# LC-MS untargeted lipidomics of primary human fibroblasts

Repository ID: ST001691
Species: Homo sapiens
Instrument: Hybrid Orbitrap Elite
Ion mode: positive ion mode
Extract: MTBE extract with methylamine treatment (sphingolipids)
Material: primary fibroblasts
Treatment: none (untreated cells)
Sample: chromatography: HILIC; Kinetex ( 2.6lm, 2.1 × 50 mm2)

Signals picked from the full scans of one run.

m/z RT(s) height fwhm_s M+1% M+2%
214.144 75 1.2e4 11 - -
272.186 75 1.1e4 25 - -
284.961 75 1.0e4 18 - -
764.651 75 1.0e4 8 - -
495.379 75 8.7e3 15 - -
247.202 75 8.5e3 7 - -
582.483 75 8.1e3 4 - -
584.416 75 7.6e3 10 - -
394.306 75 7.2e3 8 - -
208.170 75 7.0e3 7 - -
251.175 75 6.3e3 6 - -
680.603 76 2.1e4 7 - -
684.203 76 1.2e4 129 - -
509.394 76 8.2e3 12 - -
339.345 76 8.1e3 18 - -
441.369 76 8.0e3 8 - -
397.342 76 7.7e3 6 - -
465.368 76 7.5e3 10 - -
508.457 76 7.5e3 7 - -
306.300 76 7.1e3 8 - -
836.771 76 6.3e3 7 - -
430.389 76 5.6e3 7 - -
513.426 77 2.0e4 8 39 -
408.333 77 1.7e4 10 - -
217.107 77 1.5e4 28 - -
227.175 77 1.2e4 11 - -
481.363 77 1.0e4 12 - -
494.441 77 7.9e3 8 - -
558.484 77 7.6e3 7 - -
511.446 77 6.6e3 7 - -
306.262 77 6.5e3 35 - -
542.405 77 6.0e3 9 - -
876.802 77 5.0e3 7 - -
554.452 78 2.4e4 13 51 -
466.410 78 2.3e4 8 - -
423.358 78 1.5e4 7 - -
537.535 78 1.2e4 26 - -
439.353 78 1.0e4 5 - -
677.594 78 8.8e3 7 - -
482.432 78 7.9e3 7 - -
240.160 78 7.1e3 8 - -
570.400 78 6.7e3 7 - -
393.291 78 6.5e3 16 - -
225.196 78 2.4e4 6 - -
405.369 78 1.6e4 11 - -
354.261 78 1.6e4 10 - -
285.254 78 1.4e4 5 - -
421.352 78 1.3e4 7 - -
480.426 78 1.2e4 11 - -
268.227 78 1.2e4 7 - -
413.337 78 9.9e3 6 - -
378.294 78 8.3e3 11 - -
497.431 78 8.1e3 6 - -
469.363 78 7.5e3 7 - -
368.264 78 7.2e3 15 - -
572.500 78 7.0e3 11 - -
353.336 78 6.6e3 4 - -
222.149 78 5.7e3 11 - -
377.337 79 1.7e4 12 - -
211.181 79 1.6e4 7 - -
383.327 79 1.3e4 7 - -
378.312 79 1.0e4 9 - -
407.337 79 9.4e3 6 - -
639.495 79 9.3e3 16 - -
280.163 79 8.6e3 12 - -
570.484 79 7.3e3 7 - -
483.415 79 7.2e3 11 - -
458.384 79 6.7e3 9 - -
254.212 79 6.5e3 6 - -
848.771 79 6.3e3 7 - -
376.306 79 6.0e3 14 - -
395.321 79 5.8e3 7 - -
302.207 79 5.4e3 3 - -
794.688 79 5.3e3 4 - -
498.390 80 1.2e4 9 - -
511.410 80 1.1e4 16 - -
656.557 80 1.1e4 8 - -
798.682 80 1.1e4 7 - -
668.557 80 1.0e4 6 - -
556.468 80 9.3e3 11 - -
240.102 80 6.7e3 5 - -
359.290 80 6.3e3 7 - -
397.306 80 6.2e3 7 - -
327.275 80 6.0e3 7 - -
498.415 80 5.8e3 8 - -
410.348 81 1.6e4 9 - -
499.410 81 1.3e4 11 - -
252.196 81 1.2e4 10 - -
497.394 81 9.5e3 21 - -
455.384 81 8.0e3 10 - -
527.425 81 7.0e3 5 - -
512.358 81 5.7e3 18 - -
394.318 82 2.4e4 11 - -
482.369 82 8.8e3 3 - -
542.453 82 7.4e3 16 - -
759.222 82 6.9e3 12 - -
301.249 82 6.2e3 3 - -
442.316 82 5.4e3 14 - -
450.358 82 5.4e3 9 - -
420.319 83 1.5e4 18 - -
485.395 83 1.4e4 12 - -
752.661 83 1.2e4 4 - -
226.144 83 1.0e4 13 - -
288.192 83 9.3e3 5 - -
283.283 83 8.4e3 21 - -
412.317 83 7.8e3 9 - -
288.117 83 7.2e3 8 - -
281.223 83 7.1e3 8 - -
249.206 83 6.5e3 40 - -
369.264 83 5.1e3 14 - -
308.259 83 5.1e3 12 - -
309.242 83 5.0e3 7 - -
300.202 83 4.9e3 7 - -
483.379 83 1.3e4 20 46 -
285.218 83 1.1e4 3 - -
400.351 83 1.1e4 23 - -
469.400 83 8.4e3 17 - -
426.369 83 8.1e3 12 - -
570.458 83 7.6e3 6 - -
383.290 83 7.2e3 18 - -
520.436 83 6.8e3 8 - -
313.249 83 5.9e3 6 - -
822.755 83 5.8e3 6 - -
681.484 84 2.0e4 33 - -
201.160 84 1.7e4 4 - -
315.275 84 1.6e4 4 - -
313.260 84 9.8e3 5 - -
306.127 84 8.7e3 3 - -
207.159 84 8.6e3 22 - -
284.233 84 8.3e3 7 - -
808.739 84 5.7e3 9 - -
501.398 84 4.5e3 7 - -
268.212 85 2.3e4 7 - -
526.421 85 2.0e4 16 - -
724.630 85 2.0e4 5 49 -
649.563 85 1.8e4 10 46 -
384.296 85 1.7e4 7 - -
238.180 85 1.3e4 8 - -
453.785 85 1.1e4 7 - -
641.509 85 1.0e4 9 - -
295.212 85 9.7e3 12 - -
245.136 85 8.6e3 5 - -
352.296 85 8.1e3 16 - -
435.394 85 7.7e3 6 - -
610.625 85 7.5e3 17 - -
714.588 85 7.1e3 7 - -
357.264 85 6.8e3 7 - -
836.771 85 6.7e3 8 - -
702.588 85 6.5e3 3 - -
240.207 85 6.4e3 8 - -
369.125 85 5.8e3 9 - -
907.261 85 5.5e3 9 - -
399.274 85 5.2e3 8 - -
463.389 85 4.7e3 7 - -
296.243 86 1.5e4 7 - -
611.183 86 8.2e3 13 - -
248.165 86 8.0e3 12 - -
449.374 86 7.8e3 9 - -
528.437 86 7.6e3 11 - -
373.270 86 6.8e3 8 - -
312.238 86 5.0e3 5 - -
1146.331 86 4.5e3 4 - -
408.245 87 6.2e3 8 - -
460.327 87 5.6e3 5 - -
228.232 87 5.3e3 12 - -
305.248 87 5.0e3 9 - -
381.254 88 1.4e4 4 - -
268.139 88 9.0e3 24 - -
369.275 88 7.9e3 10 - -
408.368 88 7.7e3 21 - -
225.196 88 7.3e3 9 - -
212.128 88 6.2e3 4 - -
357.311 88 5.8e3 10 - -
384.347 88 1.3e4 24 - -
398.338 88 1.0e4 16 - -
330.312 88 9.6e3 6 - -
360.274 88 9.5e3 7 - -
267.207 88 8.2e3 11 - -
544.384 88 7.9e3 16 - -
288.265 88 7.3e3 8 - -
469.363 88 6.9e3 9 - -
612.181 88 6.4e3 13 - -
321.254 88 6.2e3 18 - -
554.441 88 5.8e3 6 - -
283.202 88 4.9e3 7 - -
269.205 89 2.4e4 12 - -
224.165 89 1.2e4 7 - -
268.191 89 9.1e3 7 - -
299.244 89 8.4e3 6 - -
402.285 89 7.3e3 12 - -
540.389 89 6.3e3 22 - -
333.290 89 6.2e3 7 - -
372.066 89 5.5e3 10 - -
348.265 89 5.2e3 10 - -
371.279 89 4.6e3 4 - -
270.218 90 1.9e4 7 - -
206.242 90 1.4e4 12 - -
516.389 90 1.2e4 7 - -
406.318 90 1.2e4 14 - -
395.123 90 8.8e3 3 - -
343.295 90 8.4e3 40 - -
411.333 90 8.3e3 8 - -
554.405 90 7.6e3 23 - -
437.345 90 7.3e3 21 - -
453.369 90 7.2e3 5 - -
363.172 90 7.1e3 9 - -
442.337 90 7.0e3 7 - -
323.289 90 6.3e3 6 - -
662.608 90 6.2e3 18 - -
492.816 91 1.7e4 45 - -
502.374 91 1.5e4 7 - -
226.191 91 1.4e4 7 - -
485.811 91 1.3e4 28 - -
796.687 91 1.0e4 7 - -
213.196 91 1.0e4 3 - -
388.317 91 8.4e3 12 - -
296.270 91 7.5e3 7 - -
566.570 91 7.1e3 7 - -
456.332 91 6.6e3 16 - -
810.755 91 6.2e3 18 - -
348.274 92 1.2e4 29 - -
253.191 92 1.0e4 9 - -
380.291 92 9.4e3 16 - -
307.238 92 8.5e3 16 - -
364.342 92 8.2e3 17 - -
386.290 92 6.7e3 29 - -
820.739 92 6.7e3 16 - -
251.175 92 6.5e3 7 - -
468.212 92 6.3e3 7 - -
360.113 92 6.1e3 12 - -
397.317 92 6.0e3 14 - -
479.392 92 5.8e3 15 - -
372.319 92 2.1e4 38 - -
255.159 92 1.3e4 43 - -
384.322 92 8.7e3 11 - -
572.415 92 8.6e3 9 - -
514.421 92 8.5e3 9 - -
383.279 92 7.2e3 15 - -
448.350 92 7.0e3 10 - -
271.227 92 6.8e3 16 - -
582.437 92 5.2e3 6 - -
266.212 92 5.0e3 7 - -
310.222 92 4.8e3 12 - -
921.770 92 4.0e3 7 - -
433.331 92 3.8e3 7 - -
338.342 93 2.4e4 66 37 -
768.656 93 2.1e4 7 44 -
663.454 93 1.8e4 38 - -
412.353 93 9.9e3 13 - -
251.000 93 9.2e3 16 - -
538.538 93 8.8e3 20 - -
374.063 93 7.3e3 5 - -
834.755 93 7.2e3 8 - -
685.203 93 6.5e3 4 - -
368.291 93 5.9e3 12 - -
472.399 93 5.7e3 6 - -
640.478 93 5.1e3 10 - -
372.223 93 5.1e3 7 - -
565.566 94 1.7e4 13 - -
316.296 94 1.6e4 8 - -
274.249 94 1.3e4 7 - -
474.342 94 8.5e3 18 - -
337.249 94 7.5e3 15 - -
426.165 94 7.5e3 4 - -
317.255 94 6.4e3 6 - -
682.536 94 6.3e3 7 - -
512.822 94 6.1e3 18 - -
526.837 94 5.1e3 7 - -
848.771 94 4.9e3 9 - -
613.556 94 4.3e3 8 - -
281.211 94 4.2e3 6 - -
381.107 95 2.3e4 5 - -
313.249 95 1.9e4 5 - -
388.306 95 1.2e4 39 - -
237.159 95 1.1e4 10 - -
363.253 95 8.3e3 14 - -
254.175 95 7.2e3 6 - -
359.290 95 7.2e3 15 - -
528.425 95 6.3e3 7 - -
477.368 95 6.1e3 8 - -
710.519 95 6.1e3 6 - -
460.327 95 5.9e3 12 - -
367.267 95 5.8e3 5 - -
544.385 95 5.8e3 5 - -
350.326 95 5.7e3 12 - -
309.254 95 4.9e3 8 - -
332.139 95 4.5e3 7 - -
256.202 96 1.5e4 6 - -
472.327 96 1.0e4 35 - -
536.442 96 6.8e3 10 - -
495.813 96 6.5e3 11 - -
401.382 96 5.8e3 14 - -
538.162 96 5.7e3 7 - -
552.483 96 5.7e3 5 - -
388.394 96 5.1e3 6 - -
640.615 96 5.1e3 4 - -
298.249 97 1.5e4 5 - -
200.176 97 1.4e4 4 - -
243.182 97 1.1e4 5 - -
282.228 97 8.1e3 5 - -
226.165 97 7.9e3 3 - -
833.241 97 7.6e3 34 - -
243.170 97 7.3e3 11 - -
371.279 97 6.5e3 12 - -
336.265 97 6.2e3 7 - -
332.331 97 6.0e3 15 - -
413.362 97 5.9e3 11 - -
426.358 97 5.6e3 7 - -
358.259 97 4.9e3 6 - -
616.463 97 4.4e3 6 - -
208.170 97 3.9e3 7 - -
228.179 97 2.5e4 5 - -
210.149 97 2.0e4 6 - -
254.196 97 1.3e4 3 - -
285.228 97 9.5e3 6 - -
273.181 97 8.9e3 8 - -
626.426 97 6.4e3 4 - -
222.149 97 5.5e3 13 - -
250.217 97 4.8e3 15 - -
486.415 97 4.4e3 4 - -
271.202 98 2.1e4 5 - -
300.217 98 1.2e4 22 - -
840.714 98 1.0e4 5 - -
212.176 98 1.0e4 7 - -
296.243 98 9.5e3 7 - -
356.191 98 6.7e3 24 - -
838.786 98 5.7e3 7 - -
299.233 99 1.4e4 7 - -
349.272 99 9.0e3 11 - -
329.280 99 7.0e3 10 - -
356.291 99 6.2e3 7 - -
796.738 99 4.8e3 5 - -
329.253 99 4.7e3 13 - -
367.092 100 2.0e4 4 - -
510.436 100 2.0e4 7 - -
372.274 100 9.6e3 18 - -
611.183 100 8.8e3 30 - -
338.233 100 7.2e3 32 - -
341.243 100 6.0e3 6 - -
554.441 100 5.8e3 6 - -
411.310 100 5.8e3 9 - -
812.682 101 2.0e4 4 44 -
260.233 101 1.5e4 4 - -
297.217 101 1.5e4 6 - -
325.225 101 1.4e4 3 - -
242.186 101 1.4e4 5 - -
311.209 101 1.3e4 6 - -
352.306 101 8.8e3 15 - -
524.452 101 7.6e3 7 - -
340.296 101 7.4e3 24 - -
612.410 101 6.0e3 16 - -
318.275 101 5.7e3 6 - -
327.253 101 5.6e3 21 - -
654.457 101 4.8e3 8 - -
314.244 101 4.6e3 9 - -
436.399 101 3.3e3 5 - -
224.186 102 1.9e4 5 - -
238.201 102 1.6e4 4 - -
285.217 102 7.2e3 7 - -
878.817 102 6.3e3 5 - -
297.242 102 6.1e3 12 - -
237.170 102 6.1e3 9 - -
252.997 102 5.9e3 22 - -
221.154 102 5.9e3 20 - -
360.238 102 5.1e3 7 - -
454.373 102 2.4e4 6 22 -
346.259 102 1.9e4 29 23 -
291.243 102 1.5e4 7 - -
204.159 102 8.2e3 3 - -
393.291 102 7.0e3 12 - -
759.222 102 6.8e3 14 77 -
339.160 102 6.1e3 8 - -
493.408 102 5.0e3 5 - -
281.267 102 4.4e3 8 - -
255.170 102 4.0e3 5 - -
443.356 102 3.9e3 14 - -
310.285 103 9.6e3 13 - -
326.254 103 8.9e3 13 - -
267.181 103 8.8e3 11 - -
283.202 103 7.5e3 8 - -
339.345 103 7.3e3 44 - -
401.382 103 7.1e3 12 - -
354.300 103 6.0e3 21 - -
220.170 103 5.5e3 12 - -
340.259 103 5.3e3 7 - -
600.410 103 5.2e3 8 - -
542.441 103 4.2e3 7 - -
423.331 104 1.2e4 4 - -
368.291 104 1.1e4 9 - -
530.368 104 9.0e3 27 - -
572.415 104 8.2e3 5 - -
368.264 104 7.7e3 11 - -
295.238 104 6.8e3 7 - -
370.295 104 5.7e3 6 - -
379.270 104 5.7e3 4 - -
344.243 105 1.9e4 8 - -
225.160 105 1.7e4 7 - -
231.067 105 1.4e4 7 - -
408.245 105 1.3e4 12 - -
438.379 105 1.1e4 20 - -
